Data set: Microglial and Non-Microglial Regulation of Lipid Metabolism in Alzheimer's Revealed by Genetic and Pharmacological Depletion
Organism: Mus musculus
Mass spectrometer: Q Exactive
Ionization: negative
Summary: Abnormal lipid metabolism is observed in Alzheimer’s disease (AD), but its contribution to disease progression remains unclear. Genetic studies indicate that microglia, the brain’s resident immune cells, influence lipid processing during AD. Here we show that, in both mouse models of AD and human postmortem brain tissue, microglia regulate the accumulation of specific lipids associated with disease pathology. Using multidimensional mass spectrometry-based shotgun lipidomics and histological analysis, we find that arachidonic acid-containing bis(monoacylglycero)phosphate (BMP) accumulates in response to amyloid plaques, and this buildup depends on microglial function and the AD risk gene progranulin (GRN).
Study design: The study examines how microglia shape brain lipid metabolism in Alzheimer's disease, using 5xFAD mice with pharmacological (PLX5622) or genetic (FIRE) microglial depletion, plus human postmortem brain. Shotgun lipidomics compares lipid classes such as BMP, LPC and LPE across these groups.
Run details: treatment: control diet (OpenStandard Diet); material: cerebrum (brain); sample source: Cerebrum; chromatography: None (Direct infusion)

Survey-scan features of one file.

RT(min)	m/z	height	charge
0.09	615.375	1.1e5	-
0.09	743.456	1.1e5	-
0.09	659.547	1.1e5	-
0.09	832.511	1.1e5	1
0.09	760.510	1.0e5	-
0.09	839.560	8.4e4	-
0.09	641.424	8.3e4	-
0.09	659.402	8.0e4	-
0.09	808.547	7.9e4	-
0.09	924.925	7.7e4	-
0.09	673.478	7.2e4	-
0.09	806.495	6.4e4	-
0.09	637.539	6.3e4	-
0.09	859.521	5.7e4	-
0.09	888.555	5.1e4	-
0.09	735.441	4.7e4	-
0.09	816.573	4.6e4	-
0.09	878.600	4.1e4	-
0.09	730.529	4.0e4	-
0.09	643.552	3.9e4	-
0.09	600.381	3.7e4	-
0.09	843.933	3.6e4	-
0.09	664.346	3.3e4	-
0.09	611.450	2.7e4	-
0.10	748.525	5.2e4	-
0.24	891.928	2.6e4	-
0.27	841.930	3.1e4	-
0.49	841.932	3.3e4	-
0.50	804.573	2.8e4	-
0.50	760.440	2.4e4	-
0.51	768.528	6.0e4	-
0.51	603.321	4.4e4	-
0.51	674.948	3.4e4	-
0.51	850.927	3.3e4	-
0.51	610.956	4.6e4	-
0.51	974.919	3.1e4	-
0.51	729.527	3.1e4	-
0.51	772.526	2.7e4	-
0.51	586.862	2.5e4	-
0.51	833.927	2.5e4	-
0.51	819.489	2.4e4	-
0.51	904.946	2.4e4	-
0.51	619.414	2.4e4	-
0.53	790.536	1.2e5	-
0.53	708.945	3.4e4	-
0.53	775.546	3.3e4	1
0.53	924.926	2.4e4	-
0.54	766.537	8.3e4	-
0.54	658.949	5.6e4	-
0.54	809.935	5.6e4	-
0.54	750.542	4.2e4	-
0.54	722.451	2.5e4	-
0.60	559.274	2.5e4	-
0.75	684.942	3.6e4	-
0.75	577.454	3.3e4	-
0.75	850.927	2.8e4	-
0.75	626.443	2.8e4	-
0.76	674.947	2.5e4	-
0.77	750.934	3.2e4	-
0.77	601.950	2.5e4	-
0.78	567.948	5.7e4	-
0.78	909.927	2.7e4	-
0.81	841.931	2.6e4	-
0.83	958.918	5.6e4	-
0.84	741.941	6.0e4	-
0.84	809.934	5.5e4	-
0.84	578.273	5.0e4	-
0.84	758.931	4.9e4	2
0.84	676.440	3.0e4	-
0.84	576.447	2.9e4	-
0.84	804.573	2.6e4	1
0.84	600.944	2.4e4	-
0.85	986.835	1.2e6	-
0.85	708.435	2.8e5	1
0.85	788.542	2.7e5	-
0.85	686.474	1.9e5	1
0.85	669.456	1.6e5	-
0.85	790.535	1.5e5	1
0.85	778.512	1.4e5	-
0.85	794.544	1.3e5	1
0.85	883.531	1.2e5	1
0.85	973.781	1.0e5	1
0.85	766.536	8.5e4	1
0.85	838.557	8.4e4	1
0.85	936.935	7.2e4	1
0.85	941.802	7.1e4	1
0.85	774.542	7.1e4	1
0.85	858.519	6.5e4	-
0.85	747.515	6.0e4	1
0.85	746.510	5.9e4	-
0.85	942.923	5.5e4	-
0.85	659.548	5.3e4	1
0.85	762.505	5.2e4	1
0.85	832.511	4.9e4	1
0.85	837.534	4.9e4	-
0.85	697.487	4.8e4	-
0.85	573.310	4.6e4	-
0.85	975.919	4.6e4	-
0.85	750.542	4.5e4	-
0.85	780.948	4.5e4	-
0.85	658.948	4.3e4	-
0.85	990.921	4.0e4	-
0.85	924.925	3.6e4	-
0.85	820.510	3.6e4	-
0.85	719.467	3.6e4	-
0.85	825.545	3.5e4	-
0.85	600.510	3.4e4	1
0.85	720.516	3.2e4	1
0.85	653.461	3.2e4	-
0.85	891.925	3.1e4	-
0.85	818.485	3.0e4	-
0.85	588.309	2.8e4	-
0.85	809.429	2.8e4	-
0.85	816.529	2.7e4	1
0.85	726.541	2.6e4	-
0.85	773.530	2.6e4	-
0.85	772.526	2.6e4	-
0.85	566.951	2.6e4	-
0.85	629.352	2.5e4	-
0.85	806.495	2.5e4	-
0.85	733.485	2.4e4	-
0.85	708.944	2.4e4	-
0.85	722.451	2.4e4	-
0.85	844.560	2.4e4	-
0.85	559.274	2.3e4	-
0.85	888.621	1.1e5	1
0.85	745.483	5.8e4	-
0.85	991.916	4.1e4	-
0.85	909.547	3.6e4	-
0.85	683.471	2.9e4	1
0.85	962.971	2.8e4	-
0.85	586.366	2.8e4	-
0.85	868.948	2.7e4	-
0.85	983.810	2.5e4	-
0.85	881.515	2.5e4	-
0.85	857.465	2.4e4	-
0.85	822.576	2.4e4	1
0.85	642.448	2.3e4	-
0.99	976.927	3.8e4	-
0.99	881.515	3.0e4	-
0.99	660.551	2.5e4	-
1.00	988.841	3.0e4	-
1.00	603.321	2.8e4	-
1.04	578.273	5.7e4	-
1.04	822.576	2.6e4	-
1.08	658.948	4.6e4	-
1.08	752.847	4.5e4	-
1.08	697.487	3.6e4	-
1.08	628.369	3.1e4	-
1.08	907.925	2.5e4	-
1.08	983.810	2.4e4	-
1.12	642.944	3.2e5	1
1.12	559.951	3.1e5	-
1.12	742.937	2.9e5	-
1.12	692.940	2.8e5	-
1.12	609.947	2.8e5	-
1.12	792.934	2.1e5	-
1.12	659.944	2.1e5	-
1.12	825.929	2.1e5	1
1.12	725.935	2.0e5	-
1.12	675.938	1.9e5	1
1.12	775.932	1.7e5	1
1.12	992.921	1.6e5	1
1.12	842.930	1.6e5	-
1.12	709.941	1.6e5	-
1.12	925.922	1.5e5	-
1.12	625.941	1.4e5	-
1.12	958.918	1.4e5	-
1.12	794.544	1.3e5	-
1.12	759.938	1.3e5	-
1.12	858.925	1.2e5	1
1.12	626.949	1.2e5	-
1.12	875.926	1.2e5	1
1.12	575.945	1.2e5	-
1.12	892.927	1.2e5	-
1.12	808.928	1.2e5	1
1.12	970.937	1.1e5	-
1.12	908.921	1.0e5	1
1.12	991.915	9.2e4	-
1.12	560.453	9.0e4	-
1.12	758.931	8.9e4	-
1.12	743.439	8.9e4	-
1.12	766.536	8.9e4	-
1.12	643.445	8.7e4	-
1.12	975.919	8.6e4	-
1.12	584.949	8.1e4	-
1.12	691.943	7.9e4	-
1.12	776.435	7.7e4	2
1.12	693.443	7.7e4	-
1.12	593.448	7.6e4	-
1.12	791.539	7.5e4	-
1.12	890.930	7.4e4	1
1.12	617.945	7.4e4	-
1.12	726.437	7.4e4	-
1.12	941.802	7.4e4	1
1.12	610.449	7.0e4	-
1.12	708.935	6.9e4	-
1.12	717.938	6.6e4	-
1.12	968.941	6.5e4	-
1.12	591.949	6.5e4	-
1.12	941.919	6.5e4	2
1.12	741.940	6.5e4	-
1.12	659.548	6.4e4	-
1.12	641.946	6.3e4	-
1.12	841.931	6.2e4	-
1.12	667.942	6.2e4	-
1.12	826.431	6.1e4	2
1.12	793.435	5.9e4	-
1.12	768.528	5.9e4	-
1.12	608.951	5.8e4	2
1.12	567.948	5.8e4	-
1.12	634.946	5.7e4	-
1.12	746.510	5.7e4	-
1.12	676.440	5.7e4	-
1.12	660.446	5.7e4	-
1.12	876.427	5.7e4	2
1.12	859.426	5.4e4	2
1.12	909.423	5.3e4	2
1.12	710.443	5.2e4	-
1.12	800.931	5.2e4	-
1.12	889.624	5.2e4	-
1.12	750.934	5.1e4	-
1.12	809.429	5.1e4	1
1.12	824.933	5.0e4	-
1.12	974.917	5.0e4	-
1.12	990.922	4.9e4	-
1.12	774.935	4.9e4	-
1.12	934.941	4.7e4	-
1.12	762.505	4.7e4	1
1.12	650.940	4.5e4	1
1.12	893.428	4.4e4	-
1.12	857.928	4.4e4	-
1.12	780.948	4.4e4	-
1.12	926.424	4.4e4	-
1.12	843.432	4.3e4	-
1.12	868.948	4.2e4	-
1.12	600.510	4.2e4	1
1.12	874.927	4.2e4	-
1.12	626.443	4.2e4	-
1.12	750.542	4.1e4	-
1.12	924.924	4.1e4	-
1.12	976.420	4.1e4	-
1.12	700.937	4.1e4	-
1.12	684.942	3.9e4	-
1.12	950.919	3.9e4	-
1.12	720.516	3.8e4	-
1.12	850.926	3.7e4	-
1.12	959.421	3.7e4	-
1.12	957.921	3.7e4	-
1.12	996.972	3.7e4	-
1.12	760.439	3.7e4	-
1.12	727.373	3.7e4	-
1.12	817.933	3.6e4	-
1.12	576.447	3.5e4	-
1.12	883.924	3.5e4	-
1.12	992.417	3.4e4	-
1.12	551.954	3.4e4	-
1.12	601.950	3.4e4	-
1.12	900.923	3.3e4	-
1.12	580.646	3.2e4	-
1.12	840.932	3.2e4	-
1.12	922.918	3.2e4	-
1.12	910.936	3.2e4	-
1.12	892.423	3.1e4	-
1.12	833.927	3.1e4	-
1.12	787.852	3.0e4	-
1.12	816.529	3.0e4	1
1.12	615.375	3.0e4	-
1.12	627.450	3.0e4	-
1.12	933.920	2.9e4	-
1.12	927.934	2.9e4	-
1.12	748.523	2.9e4	-
1.12	783.930	2.8e4	-
1.12	658.937	2.8e4	-
1.12	770.950	2.7e4	-
1.12	768.954	2.7e4	-
1.12	578.649	2.6e4	-
1.12	962.970	2.6e4	-
1.12	940.924	2.6e4	-
1.12	559.455	2.5e4	-
1.12	776.557	2.5e4	-
1.12	983.917	2.5e4	-
1.12	770.525	2.5e4	-
1.12	844.560	2.4e4	-
1.12	825.433	2.4e4	-
1.12	976.782	2.4e4	-
1.12	807.931	2.4e4	-
1.12	674.947	2.4e4	-
1.16	619.413	2.8e4	-
1.28	883.531	1.5e5	-
1.28	848.541	1.2e5	-
1.28	973.781	9.6e4	1
1.28	718.464	9.0e4	1
1.28	787.530	7.4e4	-
1.28	774.542	6.3e4	-
1.28	882.526	5.7e4	-
1.28	804.573	3.6e4	1
1.28	673.478	3.4e4	1
1.28	806.495	3.4e4	1
1.28	761.514	2.7e4	-
1.28	816.573	2.6e4	-
1.28	888.555	2.5e4	-
1.28	701.510	2.4e4	1
1.28	681.441	2.3e4	-
1.42	710.430	7.5e4	1
1.42	832.511	5.1e4	-
1.42	795.547	5.0e4	-
1.42	938.830	4.9e4	-
1.42	942.923	4.7e4	-
1.42	767.539	4.4e4	-
1.42	804.573	3.6e4	-
1.42	796.540	3.4e4	-
1.42	756.379	3.4e4	-
1.42	841.932	3.3e4	-
1.42	824.933	3.3e4	-
1.42	878.494	3.2e4	-
1.42	720.516	2.8e4	1
1.42	600.510	2.7e4	-
1.42	748.523	2.5e4	-
1.42	821.514	2.4e4	-
1.47	888.555	2.4e4	-
1.53	591.949	3.9e4	-
1.53	775.545	3.1e4	-
1.69	887.552	1.1e5	-
1.69	858.518	9.3e4	1
1.69	762.505	5.1e4	-
1.69	820.510	4.6e4	-
1.69	833.514	3.0e4	-
1.69	769.531	2.8e4	-
1.69	890.636	2.6e4	1
1.69	991.914	2.4e4	-
1.69	859.930	2.4e4	-
1.69	784.546	2.3e4	-
1.79	834.526	1.5e6	1
1.79	986.834	1.1e6	1
1.79	885.546	5.9e5	1
1.79	952.833	3.5e5	1
1.79	788.541	2.8e5	1
1.79	693.468	2.7e5	1
1.79	920.843	2.2e5	1
1.79	886.841	2.2e5	1
1.79	686.473	1.8e5	1
1.79	778.511	1.7e5	1
1.79	857.515	1.6e5	-
1.79	680.438	1.2e5	-
1.79	559.951	1.2e5	1
1.79	794.544	1.2e5	1
1.79	744.479	1.2e5	1
1.79	786.526	1.2e5	-
1.79	592.946	1.2e5	-
1.79	709.438	1.2e5	2
1.79	810.526	1.1e5	1
1.79	786.848	1.1e5	1
1.79	888.620	1.0e5	1
1.79	692.940	9.9e4	-
1.79	852.839	9.3e4	-
1.79	838.556	9.2e4	-
1.79	848.541	9.1e4	1
1.79	718.463	8.8e4	1
1.79	659.944	8.4e4	1
1.79	725.935	8.2e4	1
1.79	601.320	8.1e4	1
1.79	742.937	7.9e4	-
1.79	824.542	7.2e4	1
1.79	884.534	7.1e4	-
1.79	774.541	7.0e4	1
1.79	973.780	7.0e4	1
1.79	576.952	6.9e4	-
1.79	926.930	6.3e4	-
1.79	675.938	6.2e4	1
1.79	970.936	5.9e4	-
1.79	825.929	5.9e4	2
1.79	726.369	5.8e4	1
1.79	775.932	5.8e4	-
1.79	591.400	5.7e4	-
1.79	792.933	5.6e4	-
1.79	641.945	5.3e4	-
1.79	762.505	5.2e4	1
1.79	842.930	5.1e4	-
1.79	938.829	5.1e4	-
1.79	858.924	5.0e4	-
1.79	892.927	4.9e4	-
1.79	992.920	4.9e4	1
1.79	746.510	4.8e4	-
1.79	591.948	4.8e4	-
1.79	936.935	4.6e4	1
1.79	659.547	4.6e4	1
1.79	578.272	4.6e4	-
1.79	958.917	4.5e4	-
1.79	608.950	4.4e4	-
1.79	691.942	4.4e4	-
1.79	832.547	4.4e4	1
1.79	908.921	4.4e4	-
1.79	860.938	4.3e4	1
1.79	760.510	4.3e4	1
1.79	750.541	4.3e4	-
1.79	882.525	4.2e4	-
1.79	575.944	4.1e4	2
1.79	788.972	4.0e4	1
1.79	791.937	3.9e4	-
